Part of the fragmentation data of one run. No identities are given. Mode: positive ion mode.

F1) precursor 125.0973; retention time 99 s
84.959 (100), 93.024 (87), 97.987 (47), 108.958 (40), 114.012 (63)

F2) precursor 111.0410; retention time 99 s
79.016 (51), 88.025 (50), 88.999 (43), 91.006 (48), 96.013 (32), 97.011 (38), 99.011 (100), 100.024 (53), 101.033 (64), 101.085 (6), 109.018 (48)

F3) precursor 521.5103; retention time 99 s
143.108 (30), 218.072 (39), 223.894 (50), 227.056 (36), 235.069 (46), 241.026 (44), 243.175 (36), 243.824 (14), 262.060 (18), 262.946 (19), 315.941 (48), 319.919 (46), 337.102 (26), 338.972 (45), 356.987 (52), 391.128 (39), 418.957 (48), 419.202 (30), 424.790 (34), 433.021 (35), 473.271 (32), 474.857 (16), 480.481 (56), 489.492 (42), 498.494 (100), 507.490 (37), 507.990 (25), 520.001 (26)

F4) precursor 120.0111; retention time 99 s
84.962 (41), 97.028 (49), 101.951 (36), 102.964 (37), 109.043 (36), 113.967 (39), 118.048 (59), 120.011 (100)

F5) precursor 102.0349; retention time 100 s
84.957 (85), 88.024 (100), 88.065 (36)

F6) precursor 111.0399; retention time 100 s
79.018 (88), 87.005 (90), 91.006 (43), 96.025 (29), 97.011 (76), 99.014 (100), 100.029 (93), 108.040 (94)

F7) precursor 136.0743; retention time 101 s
85.969 (33), 108.091 (33), 113.030 (41), 117.959 (23), 126.041 (50), 136.074 (100)

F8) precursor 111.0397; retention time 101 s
79.015 (41), 88.024 (100), 91.031 (37), 97.009 (13), 97.026 (38), 98.007 (13), 98.955 (12), 100.019 (45), 109.035 (54)

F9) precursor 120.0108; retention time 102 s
78.984 (39), 97.024 (22), 102.013 (28), 120.011 (100)

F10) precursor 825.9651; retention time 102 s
99.044 (15), 161.041 (17), 247.893 (14), 254.931 (16), 263.906 (13), 264.896 (14), 266.878 (13), 273.898 (12), 285.060 (15), 286.888 (17), 321.919 (15), 365.978 (14), 448.244 (14), 449.914 (13), 465.983 (14), 469.913 (15), 470.897 (14), 486.064 (13), 569.072 (16), 577.143 (20), 626.966 (13), 629.046 (16), 651.856 (13), 693.938 (15), 700.078 (18), 822.007 (14), 822.990 (13), 825.959 (100)

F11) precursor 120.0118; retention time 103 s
91.029 (66), 101.975 (35), 116.031 (61), 120.012 (100)

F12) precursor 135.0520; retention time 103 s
113.963 (92), 115.971 (56), 135.055 (100)

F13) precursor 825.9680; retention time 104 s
181.049 (23), 229.917 (24), 245.889 (19), 256.959 (17), 259.008 (21), 266.875 (26), 299.933 (29), 301.949 (21), 313.086 (23), 319.940 (19), 331.948 (17), 357.883 (16), 357.922 (17), 360.410 (27), 440.909 (19), 469.922 (18), 469.965 (25), 495.091 (21), 521.049 (16), 561.926 (18), 565.143 (15), 629.011 (20), 640.675 (18), 693.942 (28), 704.604 (20), 713.948 (18), 747.070 (17), 825.958 (100)

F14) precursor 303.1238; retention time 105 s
121.064 (24), 137.060 (100), 138.068 (20), 151.007 (16), 152.955 (26), 155.987 (17), 169.061 (14), 181.065 (23), 183.049 (5), 207.010 (18), 229.142 (17), 243.051 (17), 243.157 (15), 245.069 (15), 268.122 (22), 273.115 (28), 280.072 (26), 282.188 (5), 283.295 (25), 284.194 (12), 285.053 (5), 285.117 (17), 291.718 (25)

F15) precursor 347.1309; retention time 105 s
152.065 (64), 153.053 (40), 154.064 (40), 179.032 (38), 179.065 (66), 183.098 (35), 185.077 (100), 185.099 (40), 186.083 (53), 187.010 (39), 197.048 (52), 203.148 (33), 209.154 (45), 214.924 (56), 228.934 (5), 230.116 (35), 251.037 (55), 294.113 (50), 309.186 (54), 312.874 (34), 325.051 (39), 345.156 (36)

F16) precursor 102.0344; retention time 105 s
79.017 (88), 79.039 (11), 83.020 (7), 88.003 (7), 88.024 (100), 88.042 (19), 88.080 (4), 89.022 (24), 90.014 (26), 91.025 (55), 97.029 (49), 97.118 (13), 100.033 (18)

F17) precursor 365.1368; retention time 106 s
100.923 (4), 149.018 (21), 162.002 (35), 165.031 (20), 182.947 (35), 183.095 (23), 185.079 (33), 191.070 (30), 194.086 (31), 205.078 (19), 211.061 (34), 218.057 (41), 229.064 (24), 241.892 (40), 250.073 (25), 251.128 (19), 254.934 (34), 255.032 (30), 285.134 (36), 285.278 (25), 309.017 (40), 323.206 (38), 331.078 (28), 341.233 (22), 361.256 (21), 361.892 (25), 362.157 (25), 365.133 (100)

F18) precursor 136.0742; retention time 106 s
93.049 (26), 136.073 (100)

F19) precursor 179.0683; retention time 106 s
101.005 (71), 139.971 (88), 141.956 (78), 143.103 (76), 149.959 (64), 150.023 (86), 156.871 (24), 157.175 (31), 160.973 (100), 163.073 (75), 179.068 (100)

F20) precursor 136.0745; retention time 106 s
85.045 (58), 90.953 (51), 91.052 (58), 107.030 (55), 117.933 (46), 119.045 (63), 121.084 (65), 136.072 (100)

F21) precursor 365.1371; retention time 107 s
99.086 (55), 121.106 (34), 123.052 (54), 124.049 (43), 143.101 (37), 147.001 (41), 167.075 (55), 172.984 (43), 200.065 (42), 207.067 (40), 211.976 (46), 223.112 (40), 237.060 (38), 239.238 (53), 245.050 (37), 259.056 (40), 278.927 (57), 288.985 (32), 301.158 (33), 316.893 (36), 323.038 (34), 324.873 (42), 346.136 (49), 349.026 (40), 359.243 (76), 360.209 (32), 363.241 (32), 365.134 (100)

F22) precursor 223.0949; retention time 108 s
109.101 (13), 113.963 (14), 114.844 (8), 115.998 (9), 123.043 (11), 135.086 (14), 141.960 (11), 149.093 (21), 159.961 (11), 159.981 (11), 163.078 (13), 165.056 (11), 171.047 (12), 174.053 (8), 179.099 (13), 180.949 (20), 181.177 (11), 181.923 (11), 182.089 (10), 182.979 (12), 183.095 (20), 184.125 (11), 194.089 (13), 200.968 (12), 205.150 (11), 206.089 (9), 220.066 (13), 223.093 (100)

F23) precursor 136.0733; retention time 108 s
91.054 (57), 113.036 (62), 125.031 (55), 126.059 (67), 136.074 (100)

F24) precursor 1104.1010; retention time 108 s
181.086 (27), 182.093 (32), 183.098 (100), 183.135 (30), 184.111 (16), 311.159 (16), 323.922 (27), 325.263 (22), 367.059 (22), 382.890 (20), 399.127 (22), 413.128 (23), 429.916 (25), 535.927 (19), 564.514 (20), 612.775 (28), 614.831 (20), 619.905 (20), 635.963 (22), 742.366 (22), 790.001 (20), 819.994 (19), 837.877 (23), 840.374 (27), 882.007 (35), 943.998 (33), 965.075 (20), 1005.946 (17)

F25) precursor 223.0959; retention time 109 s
95.049 (15), 95.974 (11), 109.097 (13), 123.116 (8), 125.091 (11), 135.116 (10), 140.962 (11), 143.106 (12), 147.039 (13), 149.064 (7), 160.991 (13), 164.997 (5), 178.062 (18), 180.944 (18), 183.099 (19), 189.122 (13), 193.139 (12), 198.138 (16), 200.944 (9), 205.064 (12), 205.127 (4), 223.094 (100)

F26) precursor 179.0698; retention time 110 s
82.025 (46), 88.014 (45), 91.052 (47), 99.002 (37), 109.076 (29), 131.972 (41), 132.004 (54), 132.027 (44), 136.992 (47), 142.975 (34), 143.967 (31), 147.049 (31), 150.010 (41), 159.952 (41), 160.075 (53), 162.159 (24), 179.067 (100)

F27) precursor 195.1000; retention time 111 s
89.056 (90), 108.960 (82), 113.061 (100), 113.941 (57), 118.858 (91), 118.991 (93), 120.039 (100), 135.047 (66), 135.079 (46), 136.075 (73), 139.038 (64), 140.950 (73), 150.059 (84), 153.029 (72), 153.941 (55), 154.972 (82), 164.061 (54), 174.069 (81), 178.125 (75), 185.055 (73), 190.985 (54), 195.096 (88)

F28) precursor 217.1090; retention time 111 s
95.087 (43), 127.076 (35), 128.990 (34), 139.005 (26), 145.048 (26), 147.083 (29), 155.022 (30), 156.958 (38), 171.099 (32), 174.992 (33), 181.082 (25), 181.142 (34), 183.104 (38), 192.968 (37), 198.966 (29), 199.056 (32), 199.134 (28), 201.001 (24), 201.125 (16), 201.243 (13), 217.105 (100)

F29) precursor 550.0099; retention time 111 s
113.960 (27), 115.959 (100), 154.948 (26), 181.965 (28), 184.958 (42), 211.035 (36), 247.922 (26), 249.142 (38), 267.119 (35), 289.069 (31), 364.289 (25), 367.983 (42), 369.118 (42), 381.105 (28), 383.085 (31), 407.034 (35), 408.059 (37), 440.971 (31), 455.304 (35), 509.058 (34), 520.019 (36), 525.995 (38), 526.492 (31), 526.988 (27), 527.996 (28), 537.989 (43), 543.937 (38), 545.948 (28)

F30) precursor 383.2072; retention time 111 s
181.081 (44), 183.102 (100), 191.065 (52), 201.049 (53), 211.023 (41), 223.100 (55), 225.118 (62), 227.029 (25), 232.125 (38), 241.097 (43), 263.066 (35), 264.961 (35), 266.047 (47), 275.112 (32), 281.920 (31), 285.154 (31), 357.115 (44), 381.266 (45)

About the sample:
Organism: Homo sapiens
Instrument: maXis
Material: phone surface swab
Time: 4 months after first collection (Time2)
Extract: ethanol-water (1:1)
Method: maXis Impact, ESI positive
Project: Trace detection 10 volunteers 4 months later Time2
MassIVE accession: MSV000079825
